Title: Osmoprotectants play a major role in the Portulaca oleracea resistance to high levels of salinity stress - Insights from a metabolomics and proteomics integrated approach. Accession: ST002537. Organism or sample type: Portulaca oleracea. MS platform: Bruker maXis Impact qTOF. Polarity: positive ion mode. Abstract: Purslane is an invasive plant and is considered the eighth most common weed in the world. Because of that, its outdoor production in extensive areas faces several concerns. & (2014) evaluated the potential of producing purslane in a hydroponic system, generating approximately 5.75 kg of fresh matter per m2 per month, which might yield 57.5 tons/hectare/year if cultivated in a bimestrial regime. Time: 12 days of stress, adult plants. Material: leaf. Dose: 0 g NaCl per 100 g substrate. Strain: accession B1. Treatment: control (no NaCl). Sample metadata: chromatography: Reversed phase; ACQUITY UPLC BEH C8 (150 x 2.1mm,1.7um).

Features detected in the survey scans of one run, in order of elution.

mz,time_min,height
432.280,3.11,1.0e3
749.539,3.11,9.3e2
436.275,3.11,9.2e2
482.405,3.12,1.1e3
766.562,3.12,9.8e2
983.704,3.12,9.1e2
371.229,3.12,8.4e2
484.334,3.12,8.0e2
447.382,3.13,1.5e3
816.650,3.13,9.4e2
449.376,3.14,1.5e3
410.386,3.14,1.1e3
810.080,3.14,9.1e2
760.563,3.14,8.6e2
354.286,3.15,1.2e3
315.157,3.15,1.0e3
596.489,3.15,8.3e2
873.542,3.16,1.1e3
806.559,3.16,1.5e3
491.349,3.16,1.4e3
452.362,3.16,1.1e3
681.162,3.16,9.4e2
968.628,3.16,9.3e2
822.588,3.16,9.2e2
793.509,3.16,8.7e2
345.142,3.16,8.0e2
744.555,3.17,1.3e3
507.322,3.17,1.2e3
941.530,3.17,9.6e2
982.594,3.18,1.2e3
406.377,3.18,9.6e2
692.523,3.18,8.9e2
331.923,3.19,1.1e3
661.814,3.19,8.5e2
433.333,3.20,8.5e2
954.685,3.20,8.2e2
981.592,3.21,1.6e3
1033.606,3.21,8.1e2
872.539,3.22,1.6e3
438.379,3.22,8.8e2
788.625,3.23,1.6e3
473.830,3.23,1.1e3
591.500,3.23,8.6e2
359.317,3.23,8.2e2
806.615,3.24,1.3e3
748.612,3.24,1.1e3
786.582,3.24,1.0e3
477.823,3.24,8.1e2
781.059,3.24,7.6e2
362.926,3.25,1.6e3
926.163,3.25,9.0e2
778.232,3.25,8.9e2
424.364,3.25,8.5e2
959.964,3.25,8.5e2
800.656,3.26,1.5e3
297.878,3.27,1.3e3
759.221,3.27,9.0e2
984.202,3.27,8.6e2
617.513,3.28,1.7e3
693.497,3.28,1.1e3
419.352,3.28,9.9e2
931.574,3.28,9.3e2
925.660,3.29,1.1e3
495.833,3.29,1.0e3
468.389,3.29,7.8e2
431.242,3.30,1.2e3
363.311,3.30,9.8e2
466.395,3.31,1.7e3
295.300,3.31,9.8e2
719.541,3.31,8.1e2
371.228,3.32,1.0e3
430.911,3.32,8.7e2
623.032,3.32,8.3e2
912.653,3.33,9.4e2
345.134,3.36,1.0e3
308.193,3.36,8.1e2
359.316,3.36,8.1e2
984.207,3.37,8.7e2
604.835,3.37,8.4e2
393.370,3.37,8.0e2
526.430,3.37,8.0e2
739.538,3.38,9.6e2
732.553,3.39,1.7e3
751.538,3.39,1.4e3
642.803,3.39,9.3e2
486.307,3.40,1.0e3
363.311,3.40,9.5e2
407.386,3.40,8.3e2
788.589,3.41,9.6e2
324.153,3.41,9.3e2
957.589,3.41,1.0e3
424.363,3.41,9.2e2
954.686,3.41,8.7e2
506.854,3.41,7.6e2
797.246,3.44,8.8e2
778.232,3.45,8.9e2
481.366,3.46,1.0e3
700.842,3.46,9.1e2
897.143,3.46,1.1e3
681.161,3.46,9.2e2
623.031,3.46,7.6e2
367.394,3.47,1.1e3
431.242,3.47,9.9e2
816.929,3.47,8.4e2
492.841,3.48,1.0e3
468.389,3.48,9.4e2
985.741,3.48,8.1e2
485.342,3.49,1.4e3
469.365,3.49,1.2e3
351.362,3.50,1.0e3
719.855,3.50,9.7e2
760.486,3.51,1.5e3
299.256,3.51,8.4e2
781.058,3.51,8.4e2
439.392,3.52,1.1e3
470.333,3.52,1.0e3
758.884,3.53,1.3e3
308.193,3.53,8.9e2
848.538,3.54,1.5e3
354.283,3.54,8.9e2
306.894,3.54,8.1e2
917.530,3.55,1.6e3
739.537,3.55,1.1e3
371.228,3.55,1.1e3
461.363,3.55,1.0e3
759.220,3.56,1.5e3
636.467,3.56,1.2e3
359.316,3.56,1.0e3
510.848,3.56,7.8e2
796.525,3.57,1.5e3
486.307,3.57,9.9e2
331.922,3.58,1.2e3
838.598,3.58,9.5e2
300.895,3.59,1.1e3
299.874,3.59,8.5e2
762.583,3.60,1.3e3
849.543,3.60,9.8e2
1012.723,3.61,1.1e3
549.405,3.61,9.5e2
764.519,3.61,7.7e2
377.328,3.61,7.6e2
397.271,3.62,9.2e2
492.839,3.62,8.6e2
306.894,3.62,8.5e2
324.153,3.63,1.0e3
406.329,3.63,7.9e2
824.616,3.64,1.1e3
504.489,3.64,9.9e2
455.314,3.64,9.3e2
438.379,3.64,8.9e2
781.060,3.64,8.4e2
824.624,3.65,9.6e2
720.188,3.66,9.3e2
664.467,3.66,8.2e2
983.606,3.67,1.1e3
955.184,3.67,8.9e2
778.233,3.67,8.2e2
363.310,3.67,8.1e2
430.911,3.68,9.3e2
372.319,3.69,9.8e2
681.496,3.70,9.3e2
300.896,3.70,8.4e2
746.569,3.71,1.2e3
297.243,3.71,9.6e2
739.203,3.71,8.9e2
942.542,3.71,1.7e3
874.555,3.71,1.6e3
822.541,3.71,1.5e3
805.610,3.71,8.2e2
550.631,3.71,8.0e2
700.842,3.72,1.2e3
315.157,3.72,1.1e3
821.582,3.72,9.4e2
509.849,3.73,1.2e3
479.408,3.73,9.5e2
874.969,3.73,8.1e2
808.572,3.74,1.1e3
719.856,3.74,1.0e3
433.332,3.74,8.6e2
836.275,3.74,7.8e2
642.467,3.74,7.7e2
435.380,3.75,1.6e3
868.122,3.75,8.8e2
897.142,3.76,9.4e2
800.654,3.76,9.2e2
875.301,3.77,9.6e2
315.156,3.77,8.1e2
378.900,3.78,8.5e2
797.244,3.78,8.0e2
331.923,3.79,1.0e3
354.284,3.79,8.2e2
308.195,3.79,7.8e2
406.329,3.79,7.7e2
424.897,3.80,1.3e3
751.536,3.80,9.1e2
654.333,3.80,7.7e2
306.894,3.80,7.6e2
1012.724,3.81,1.0e3
947.479,3.81,1.3e3
371.228,3.81,1.0e3
